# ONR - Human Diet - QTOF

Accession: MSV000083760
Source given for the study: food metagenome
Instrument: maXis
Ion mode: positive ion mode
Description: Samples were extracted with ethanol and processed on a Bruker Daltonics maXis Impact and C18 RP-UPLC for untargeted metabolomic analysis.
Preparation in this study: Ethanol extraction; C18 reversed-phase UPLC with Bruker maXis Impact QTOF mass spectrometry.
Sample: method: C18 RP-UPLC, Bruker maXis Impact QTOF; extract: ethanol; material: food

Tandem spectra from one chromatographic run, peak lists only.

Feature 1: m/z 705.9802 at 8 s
602.0212 (17), 622.0410 (7), 644.0115 (100), 645.0115 (7), 705.9781 (20)

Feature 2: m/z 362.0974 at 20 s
127.0387 (18), 145.0489 (7), 158.9963 (6), 170.9973 (5), 185.0417 (22), 189.0070 (5), 191.0385 (10), 200.0433 (5), 203.0530 (100), 204.0568 (5), 219.0172 (6), 261.0281 (7), 279.0390 (6)

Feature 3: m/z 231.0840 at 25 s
70.0660 (6), 98.9748 (38), 110.9751 (23), 114.0533 (6), 114.0919 (9), 124.0775 (5), 127.0134 (5), 128.9863 (16), 139.0860 (5), 140.0245 (5), 142.0852 (74), 143.0001 (5), 143.0865 (7), 147.0915 (7), 158.9935 (8), 161.0104 (9), 170.9960 (13), 175.0293 (5), 175.0886 (8), 182.9969 (7), 201.0072 (7), 229.1541 (100)

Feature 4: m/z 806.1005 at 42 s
185.0442 (6), 185.0787 (100), 186.0805 (12), 644.0073 (53), 645.0140 (7)

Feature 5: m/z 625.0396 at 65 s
477.9897 (4), 540.0062 (11), 622.0289 (100), 623.0318 (18)

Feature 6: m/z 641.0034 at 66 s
602.0180 (100), 603.0259 (38)

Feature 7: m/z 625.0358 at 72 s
477.9899 (4), 540.0060 (11), 622.0283 (100), 623.0309 (17)

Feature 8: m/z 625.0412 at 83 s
477.9898 (4), 540.0057 (11), 622.0286 (100), 623.0319 (18)

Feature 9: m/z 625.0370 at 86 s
477.9902 (4), 540.0067 (11), 622.0289 (100), 623.0316 (18)

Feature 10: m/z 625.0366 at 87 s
477.9888 (4), 540.0060 (11), 622.0282 (100), 623.0310 (18)

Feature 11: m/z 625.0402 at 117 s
477.9896 (4), 540.0065 (11), 622.0286 (100), 623.0315 (18)

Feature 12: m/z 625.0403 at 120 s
477.9890 (4), 540.0059 (12), 622.0287 (100), 623.0318 (18)

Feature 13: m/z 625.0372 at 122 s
477.9899 (4), 540.0065 (12), 558.0166 (4), 622.0288 (100), 623.0317 (18)

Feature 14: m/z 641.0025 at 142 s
602.0262 (100), 622.0253 (57)

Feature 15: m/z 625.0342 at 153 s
477.9897 (4), 540.0070 (11), 622.0288 (100), 623.0319 (17)

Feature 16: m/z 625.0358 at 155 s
477.9899 (4), 540.0063 (11), 622.0288 (100), 623.0313 (18)

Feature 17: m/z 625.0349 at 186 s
477.9890 (4), 540.0060 (11), 622.0284 (100), 623.0313 (17)

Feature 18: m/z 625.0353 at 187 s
477.9893 (4), 540.0066 (11), 622.0284 (100), 623.0313 (18)

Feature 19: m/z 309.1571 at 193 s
73.0281 (4), 97.0295 (6), 123.0348 (4), 129.0261 (32), 146.0362 (5), 151.0388 (19), 153.0521 (7), 169.0528 (4), 173.0518 (29), 181.0500 (71), 182.0515 (7), 189.0502 (4), 225.0742 (57), 226.0798 (6), 231.0653 (29), 232.0676 (8), 242.0608 (6), 260.0652 (13), 274.0503 (5), 275.0924 (100), 276.0915 (14), 281.1183 (5), 307.0819 (6)

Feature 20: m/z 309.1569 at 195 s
126.0677 (5), 129.0258 (14), 146.0370 (7), 151.0383 (19), 153.0500 (6), 154.0584 (6), 160.0346 (6), 169.0627 (6), 173.0536 (24), 181.0488 (86), 181.0837 (12), 182.0502 (8), 215.0353 (5), 225.0765 (67), 226.0821 (6), 231.0655 (35), 232.0682 (6), 260.0683 (16), 261.0724 (7), 270.0888 (5), 275.0915 (100), 276.0957 (8), 280.1252 (6)

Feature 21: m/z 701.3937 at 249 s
135.0036 (4), 644.0096 (20), 701.3915 (100)

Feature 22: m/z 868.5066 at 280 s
135.0065 (2), 622.0326 (2), 868.5075 (100)

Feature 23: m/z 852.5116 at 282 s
622.0272 (1), 852.5106 (100)

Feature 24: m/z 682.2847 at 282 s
147.0446 (9), 177.0536 (8), 179.0702 (12), 207.0638 (31), 221.0805 (100), 222.0836 (13), 622.0295 (6), 623.2153 (15), 682.2855 (14)

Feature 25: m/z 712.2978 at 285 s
147.0454 (7), 179.0704 (9), 207.0673 (23), 251.0920 (100), 252.0941 (17), 622.0338 (5), 644.0126 (5), 712.2969 (16)

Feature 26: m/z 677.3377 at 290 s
195.1034 (4), 497.2715 (48), 498.2810 (19), 515.2819 (56), 516.2861 (16), 517.2910 (5), 602.0326 (4), 622.0334 (4), 677.3354 (100)

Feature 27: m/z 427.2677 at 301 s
70.0667 (6), 110.0702 (13), 231.1250 (5), 266.1268 (5), 331.1967 (5), 427.2674 (100)

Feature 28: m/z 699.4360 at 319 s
251.0987 (6), 269.1072 (9), 325.1715 (4), 353.2302 (5), 369.1533 (6), 369.1955 (100), 370.2022 (7), 371.1980 (5), 375.2076 (6), 387.2059 (99), 388.2059 (23), 644.0168 (12), 699.4398 (7)

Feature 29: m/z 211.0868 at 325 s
84.9598 (5), 115.0535 (11), 140.0511 (8), 166.0664 (11), 167.0605 (26), 168.0656 (13), 169.0765 (100), 170.0799 (9), 185.0719 (6), 193.0769 (68), 194.0799 (15), 211.0867 (90)

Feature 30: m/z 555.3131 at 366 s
499.2351 (4), 553.2952 (13), 555.3148 (100)

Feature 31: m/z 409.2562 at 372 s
269.1042 (4), 269.1370 (11), 409.2557 (100)

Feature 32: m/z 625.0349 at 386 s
477.9896 (4), 540.0063 (12), 622.0286 (100), 623.0316 (17)

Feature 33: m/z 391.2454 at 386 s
67.0539 (3), 81.0723 (6), 95.0868 (8), 109.1019 (11), 121.0998 (5), 133.1005 (8), 134.1046 (4), 141.0676 (3), 147.1182 (5), 151.1443 (3), 231.0934 (5), 245.2275 (6), 321.1606 (4), 335.1808 (5), 351.1898 (7), 355.2888 (5), 391.2450 (100)

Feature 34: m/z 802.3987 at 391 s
140.0702 (18), 152.0698 (18), 170.0798 (9), 188.0930 (12), 206.1033 (4), 220.0377 (17), 294.0745 (8), 337.2735 (99), 338.2757 (24), 350.1396 (5), 368.1560 (4), 478.2941 (7), 538.2919 (29), 539.3085 (8), 556.3046 (100), 557.3083 (34), 558.3146 (10), 568.3060 (4), 586.3115 (23), 587.3079 (5), 587.3348 (5), 604.3171 (13), 766.3748 (5), 767.3674 (5), 784.3832 (5), 802.3953 (12)

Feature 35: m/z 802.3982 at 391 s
140.0701 (10), 152.0715 (8), 170.0785 (4), 188.0894 (6), 206.1027 (6), 220.0352 (11), 294.0721 (7), 337.2732 (100), 338.2744 (13), 350.1401 (8), 478.2943 (5), 538.2958 (26), 539.2972 (7), 556.3019 (73), 557.3022 (21), 558.3103 (6), 586.3121 (12), 622.3483 (5), 766.3842 (7), 784.3875 (8), 802.4026 (8)

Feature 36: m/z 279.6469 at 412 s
81.0703 (5), 86.0970 (26), 95.0861 (6), 98.9818 (5), 104.1071 (37), 112.9910 (36), 118.9203 (13), 125.0001 (30), 131.0013 (24), 136.9312 (30), 139.0319 (8), 149.0108 (4), 154.9413 (17), 162.9466 (40), 163.0151 (6), 166.0630 (11), 172.9517 (10), 180.9571 (30), 184.0733 (100), 185.0764 (9), 192.9570 (12), 198.9677 (21), 210.9671 (13), 216.9779 (10), 228.9787 (6), 240.0309 (5), 240.0992 (5)

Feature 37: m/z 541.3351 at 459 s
86.0955 (1), 104.1072 (6), 146.9833 (2), 158.9954 (1), 184.0751 (2), 185.0425 (1), 311.2943 (1), 321.2090 (1), 341.3045 (4), 379.2892 (1), 443.2538 (1), 487.2809 (12), 506.3586 (2), 513.8068 (1), 541.3351 (100)

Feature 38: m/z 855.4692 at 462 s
104.1073 (9), 184.0709 (5), 337.2705 (14), 413.2233 (12), 531.4011 (13), 855.4719 (100)

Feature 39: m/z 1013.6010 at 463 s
733.3693 (5), 1009.5792 (3), 1011.5856 (5), 1013.6044 (100)

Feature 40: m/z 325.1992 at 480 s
93.0689 (6), 107.0882 (6), 186.2212 (22), 269.1391 (6), 325.1982 (100)

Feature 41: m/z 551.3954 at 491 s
95.0853 (7), 123.1168 (5), 131.0013 (28), 149.0117 (16), 167.0226 (5), 197.1194 (36), 206.1243 (25), 243.1429 (14), 263.2384 (8), 319.1943 (35), 320.1967 (8), 337.2054 (57), 337.2751 (10), 338.2098 (10), 355.2151 (8), 374.2573 (100), 374.7601 (49), 375.2619 (13), 393.2304 (8)

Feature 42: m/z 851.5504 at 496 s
184.0755 (14), 237.1116 (3), 338.2766 (4), 377.2628 (8), 378.2749 (2), 453.3237 (12), 455.3229 (3), 521.3026 (4), 571.3043 (3), 848.5158 (2), 849.5214 (5), 851.5499 (100)

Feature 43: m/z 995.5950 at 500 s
453.3141 (3), 993.5748 (32), 995.5931 (100)

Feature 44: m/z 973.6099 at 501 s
133.0995 (9), 149.1345 (5), 184.0745 (6), 187.1464 (6), 277.2158 (31), 278.2243 (12), 293.2128 (5), 295.2283 (11), 337.2728 (100), 338.2771 (23), 339.2755 (5), 351.2522 (53), 353.2637 (9), 369.2623 (32), 370.2634 (7), 371.2719 (7), 435.3510 (6), 453.3180 (7), 613.4820 (35), 614.4838 (13), 615.4805 (7), 629.4811 (7), 630.4922 (6), 631.4942 (48), 632.5002 (27), 633.4999 (5), 971.5845 (8)

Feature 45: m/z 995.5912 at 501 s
337.2725 (5), 339.2926 (4), 715.3512 (4), 992.5779 (4), 993.5776 (29), 995.5910 (100)

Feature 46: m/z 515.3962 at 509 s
95.0847 (5), 109.1002 (4), 112.0277 (19), 121.0322 (5), 131.0014 (15), 149.0113 (10), 212.1354 (4), 223.0488 (30), 231.1423 (55), 232.1442 (4), 240.1482 (13), 295.1943 (21), 313.2056 (26), 313.2752 (8), 314.2109 (5), 331.2148 (36), 332.2196 (7), 350.2578 (100), 350.7587 (47), 351.2585 (12), 387.2430 (35), 388.2458 (6), 405.2539 (11)

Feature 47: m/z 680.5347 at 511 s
184.0741 (63), 353.2664 (100), 354.2711 (15), 677.4820 (17), 678.4796 (9)

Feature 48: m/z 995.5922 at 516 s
184.0730 (2), 337.2729 (2), 339.2914 (2), 379.2789 (2), 683.3615 (3), 684.3612 (4), 715.3503 (2), 991.5533 (2), 993.5670 (5), 995.5929 (100)

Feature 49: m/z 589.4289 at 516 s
123.0427 (5), 184.0721 (7), 341.3026 (7), 558.0280 (4), 587.3464 (6), 587.5497 (25), 589.4299 (100)

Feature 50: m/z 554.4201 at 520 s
95.0835 (4), 112.0287 (12), 131.0001 (9), 135.1165 (5), 149.0115 (10), 181.0824 (4), 195.1066 (4), 197.0807 (6), 207.1299 (10), 223.0530 (5), 244.1515 (40), 265.2526 (11), 321.2110 (29), 322.2104 (8), 339.2197 (68), 339.2854 (8), 340.2281 (10), 357.2325 (10), 358.2357 (6), 376.2729 (76), 376.7747 (48), 377.2770 (6), 395.2501 (9), 407.2002 (4), 413.2605 (6), 550.6307 (10), 551.6317 (100), 552.6345 (25)

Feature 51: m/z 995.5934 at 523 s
379.2789 (10), 467.3701 (3), 833.5441 (3), 993.5663 (18), 995.5892 (100)
